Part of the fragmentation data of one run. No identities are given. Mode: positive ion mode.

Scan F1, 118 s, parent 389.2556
205.133:100 206.136:18 193.139:13 203.104:13 284.195:12 384.731:12 202.107:11 284.686:11 345.243:11 145.049:10 334.738:10 217.123:10 302.197:9 285.176:9

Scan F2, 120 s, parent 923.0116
789.989:100 923.011:97 677.975:66 565.959:43 453.949:23 790.988:20 321.929:19 545.953:14 657.959:14 678.969:14 433.942:11 431.943:11 563.960:11 675.978:8

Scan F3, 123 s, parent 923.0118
923.014:100 789.989:92 677.978:85 565.963:42 321.930:34 790.991:21 453.952:18 678.976:15 319.934:14 657.970:14 563.964:13 545.952:11 247.933:11 433.941:11

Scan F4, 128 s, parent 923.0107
923.009:100 789.984:82 677.974:71 565.958:34 321.925:24 453.944:18 545.953:16 790.986:16 678.968:13 657.970:12 433.943:12 341.932:11 319.931:11 250.913:10

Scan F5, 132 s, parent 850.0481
807.999:100 808.998:21 563.957:18 675.984:12 359.938:9 297.916:8 299.927:8 431.957:7 696.005:7 809.984:7 245.929:7 655.947:7 832.955:7 327.983:6

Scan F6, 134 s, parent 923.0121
923.005:100 789.986:94 677.971:77 565.958:38 321.924:30 453.946:22 433.938:20 545.951:18 678.973:16 319.935:14 657.966:14 543.955:12 454.939:12 250.916:11

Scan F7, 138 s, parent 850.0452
808.004:100 675.980:17 809.004:17 245.942:9 451.953:7 543.969:7 431.938:7 563.957:7 676.976:7 495.328:6 523.958:6 655.969:6 387.993:5 429.927:5

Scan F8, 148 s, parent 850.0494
808.000:100 675.985:25 808.999:18 543.956:15 695.970:13 655.980:9 324.919:9 367.246:7 694.003:7 175.989:7 369.779:7 212.922:7 563.965:6 583.538:6

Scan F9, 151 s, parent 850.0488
807.999:100 675.979:18 808.993:13 543.960:9 359.942:8 676.986:7 655.964:6 441.999:6 563.955:6 603.430:6 429.943:5 276.975:5 319.655:5 431.954:5

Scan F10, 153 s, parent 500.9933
499.289:100 488.299:86 486.260:83 261.115:53 421.222:40 246.142:37 412.278:37 297.685:33 399.988:33 319.230:28 243.141:26 344.036:24 350.701:24 240.123:23

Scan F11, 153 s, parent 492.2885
489.298:100 488.295:33 490.300:27 337.251:7 412.283:7 413.282:7 471.288:6 466.196:5

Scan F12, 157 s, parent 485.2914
319.242:100 470.285:85 261.111:70 412.283:70 403.885:66 413.284:63 320.110:50 378.744:50 288.160:49 295.234:45 249.159:41 414.261:34 482.266:32 483.290:32

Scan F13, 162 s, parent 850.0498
807.995:100 675.986:22 809.002:18 676.982:9 299.921:9 325.137:8 319.934:8 561.977:7 611.678:7 451.944:7 543.966:7 814.875:6 392.703:6 523.957:6

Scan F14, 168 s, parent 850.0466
808.002:100 675.982:41 809.000:32 563.969:13 693.984:12 583.958:11 655.976:9 345.101:9 695.970:8 271.937:8 359.965:8 471.969:8 809.987:7 319.945:6

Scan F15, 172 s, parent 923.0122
923.013:100 789.987:93 677.974:75 565.962:50 321.932:35 790.991:21 319.935:20 545.956:20 678.966:18 453.944:18 433.939:15 341.939:14 657.979:11 451.943:9

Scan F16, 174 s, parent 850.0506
807.997:100 675.977:33 808.999:29 326.310:10 276.971:9 320.944:8 661.004:8 617.383:7 125.989:7 544.946:7 563.950:7 716.534:7 695.992:7 248.914:6

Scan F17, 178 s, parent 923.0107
923.013:100 789.987:93 677.973:60 565.963:35 321.933:30 453.947:16 433.941:16 545.951:14 678.968:13 790.987:12 341.935:12 431.941:11 342.917:9 657.971:9

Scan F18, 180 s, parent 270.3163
270.318:100 184.075:32 158.192:11 159.068:11 186.087:10 185.084:10 172.075:9 168.078:7 173.081:2 198.091:2

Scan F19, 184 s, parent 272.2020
272.202:100 270.317:35 270.186:12 159.069:7 158.189:6 172.075:3 173.083:2 185.083:2

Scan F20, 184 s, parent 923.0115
923.013:100 789.989:91 677.973:79 565.963:40 321.929:23 657.969:19 250.910:18 453.951:17 790.988:17 433.938:15 678.965:15 319.928:11 545.951:11 341.935:11

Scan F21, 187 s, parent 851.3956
808.000:100 809.005:27 675.975:24 563.967:20 655.965:19 431.958:13 334.095:13 437.201:11 810.039:10 583.970:8 523.949:8 409.995:8 451.945:8 530.095:8

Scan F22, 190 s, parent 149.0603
135.104:100 149.061:28 134.096:24 120.081:12 136.107:9 105.035:8

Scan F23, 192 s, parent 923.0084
923.015:100 789.989:78 677.977:70 565.962:30 321.932:20 453.948:19 433.944:18 790.996:16 323.155:16 545.963:11 678.973:11 543.957:10 451.954:9 319.929:9

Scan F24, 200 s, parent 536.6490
536.648:100 534.638:14 534.975:8 533.361:4 534.850:3 534.022:2 478.291:2 519.958:2 477.199:2 451.227:2 521.864:2 534.344:2 144.076:2 296.159:2

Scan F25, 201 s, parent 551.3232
551.324:100 549.317:19 366.143:10 149.061:9 510.006:9 548.332:8 377.209:6 258.095:5 512.623:5 471.047:5 527.032:5 470.563:5 540.063:5 547.352:5

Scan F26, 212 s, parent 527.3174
527.314:100 381.261:42 211.129:19 357.192:19 292.156:16 310.166:8 358.199:7 316.207:6 502.309:6 478.310:6 417.202:6 525.305:6 399.262:6 187.063:5

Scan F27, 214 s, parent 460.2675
460.271:100 219.173:70 237.145:47 313.189:43 349.164:42 307.158:39 346.201:37 312.186:32 458.293:32 331.153:32 367.173:30 275.068:29 347.211:28 276.095:27

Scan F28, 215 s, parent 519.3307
519.332:100 517.366:6 293.171:2 516.319:2 315.185:2 516.840:1 460.263:1 260.168:1 517.536:1 256.990:1 417.162:1 475.306:1 512.886:1 517.064:1

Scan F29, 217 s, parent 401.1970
399.306:100 401.196:84 248.971:16 266.995:8 176.957:7 363.206:5

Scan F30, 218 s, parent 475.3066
475.307:100 293.172:30 473.336:18 205.131:9 294.178:5 295.191:4 213.127:3 281.202:3 472.295:3 363.168:3 161.020:3 374.095:3 199.120:2 362.151:2

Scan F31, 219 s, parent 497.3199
497.315:100 495.294:9 494.285:7 276.159:4 378.220:4 350.243:4 493.270:4 434.252:3 494.800:3 357.238:3 379.230:3 221.120:2 453.293:2 247.096:2

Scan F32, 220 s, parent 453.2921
453.292:100 450.283:6 451.261:6 450.802:4 430.184:4 393.179:2

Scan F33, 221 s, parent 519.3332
517.367:100 519.337:16

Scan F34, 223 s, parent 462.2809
462.281:100 460.268:30 402.261:21 350.156:20 400.249:15 290.135:13 175.116:8 266.139:8 248.128:7 459.314:7 181.125:7 202.131:7 403.268:5 401.255:5

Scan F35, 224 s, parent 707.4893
707.486:100 355.283:12 579.973:3 356.285:2 376.244:2 341.260:2 351.211:1 521.332:1 325.183:1 622.034:1 306.761:1 350.248:1 307.051:1 653.108:1

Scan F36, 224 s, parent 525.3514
525.348:100 341.267:36 523.260:22 521.323:6 327.197:6 391.378:6 466.350:6 465.320:5 324.117:5 522.342:5 342.261:5 262.109:4 292.158:4

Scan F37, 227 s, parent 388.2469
388.247:100 276.123:25 328.225:7 176.110:7 385.289:6 194.120:5 148.115:3 386.296:3 212.130:3 277.123:2 121.104:2 216.096:2 149.098:2 329.235:1

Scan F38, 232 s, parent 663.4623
663.459:100 388.250:18 602.361:13 385.174:6 430.213:6 600.358:6 303.228:6 307.096:5 383.216:5 389.254:4 472.307:4 149.131:4 300.132:4 393.766:4

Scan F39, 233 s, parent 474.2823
474.280:100 414.254:24 362.156:19 202.123:16 302.144:12 238.143:12 471.322:10 280.163:9 415.265:8 220.137:8 363.164:7 242.122:6 281.156:4 175.116:4

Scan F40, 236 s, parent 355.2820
355.284:100 272.193:7 303.185:7 267.162:2 313.199:2

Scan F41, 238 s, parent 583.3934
583.393:100 368.351:14 369.357:3 311.294:2 581.327:2 580.323:1 450.446:1 312.298:1 579.317:1 211.101:1 310.187:1

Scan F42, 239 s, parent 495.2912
493.279:100 495.292:95 433.256:25 435.271:22 185.079:11 167.073:10 323.143:9 339.326:9 383.162:8 377.193:7 436.272:7 434.263:6 311.257:5 379.209:5

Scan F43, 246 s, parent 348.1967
219.176:100 335.155:100 317.147:54 336.169:22 318.140:19 220.180:13 163.033:12 249.142:10 331.212:10 161.097:9 203.141:8 345.296:8 234.067:8 336.972:6

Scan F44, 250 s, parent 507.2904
507.294:100 504.328:68 505.331:38 447.268:26 197.083:26 392.205:10 179.070:10 395.168:10 335.150:7 448.274:7 393.212:5 239.094:5 444.307:5 449.295:4

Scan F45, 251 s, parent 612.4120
612.414:100 212.125:2 609.401:1 472.265:1 213.128:1 421.252:1 454.470:1 562.634:1 306.103:1 394.133:1 610.613:1

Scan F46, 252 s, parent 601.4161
421.255:100 543.376:34 315.097:24 499.243:17 571.405:17 279.087:16 505.332:16 521.392:14 297.103:14 572.405:14 422.262:13 259.040:11 527.234:11 399.186:10

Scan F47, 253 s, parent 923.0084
923.013:100 789.989:89 677.979:74 565.957:43 790.999:23 321.926:23 453.949:22 545.951:19 678.972:18 433.944:16 675.972:14 250.915:13 657.970:12 454.932:11

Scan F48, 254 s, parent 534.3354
534.343:100 423.201:60 422.216:35 531.377:28 424.202:24 461.245:21 532.366:18 165.087:17 425.213:14 477.308:14 405.189:14 453.152:12 163.065:12 467.499:12

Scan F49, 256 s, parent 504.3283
504.328:100 502.315:27 444.307:26 392.205:15 501.372:11 332.186:9 445.311:9 390.186:9 442.295:7 236.132:4 197.076:4 388.245:4 254.144:4 330.164:3

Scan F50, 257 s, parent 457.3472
457.347:100 454.328:5 455.323:4 257.066:3 454.449:3

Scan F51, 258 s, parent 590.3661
590.370:100 530.345:48 470.323:18 531.341:18 262.144:18 588.355:15 418.217:14 358.196:12 280.158:12 528.325:8 478.236:8 244.136:7 234.154:7 471.326:6

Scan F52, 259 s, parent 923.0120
923.010:100 789.983:93 677.976:54 565.961:30 453.948:20 321.932:19 678.963:18 790.991:14 411.933:13 339.939:13 545.947:13 319.930:12 250.915:11 543.961:10

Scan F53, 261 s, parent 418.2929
418.293:100 306.165:12 416.276:12 304.153:9 307.177:4 309.139:2 225.100:2 290.145:2 415.297:2 361.228:1

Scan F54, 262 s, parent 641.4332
641.437:100 447.298:1 325.269:1 335.222:1 389.243:1

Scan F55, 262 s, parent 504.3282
504.327:100 444.311:25 502.310:24 392.203:12 443.298:10 234.112:8 332.186:8 442.300:7 329.169:7 390.188:6 236.140:6 501.347:5 254.146:5 303.161:5

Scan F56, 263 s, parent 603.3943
542.343:100 543.365:93 292.152:58 521.395:56 430.215:42 274.143:41 544.369:32 370.188:29 482.319:24 409.264:23 490.233:22 246.150:21 325.217:20 522.388:18

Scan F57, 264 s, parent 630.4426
628.411:100 628.909:69 389.246:13 447.292:8 621.409:7 335.226:6 505.335:6 570.355:6 572.390:5 319.233:5 387.153:5 520.258:5 421.130:4 448.287:4

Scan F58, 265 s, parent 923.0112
789.994:100 923.011:92 516.327:70 677.979:69 565.964:43 453.947:27 517.337:24 545.958:21 339.939:16 321.929:15 433.943:13 456.308:12 678.977:12 790.999:12

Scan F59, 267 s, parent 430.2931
430.292:100 318.168:24 374.232:3 427.332:3 319.172:2 428.340:1

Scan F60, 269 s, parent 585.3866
421.257:100 585.387:50 422.260:29 516.326:21 335.194:11 317.183:10 583.398:9 309.126:8 517.331:8 388.248:8 332.175:8 361.233:6 582.412:5 171.065:5

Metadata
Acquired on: micrOTOF-Q II
This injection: run type: blank
Data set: Tomato Plant 3D Swabs with controls
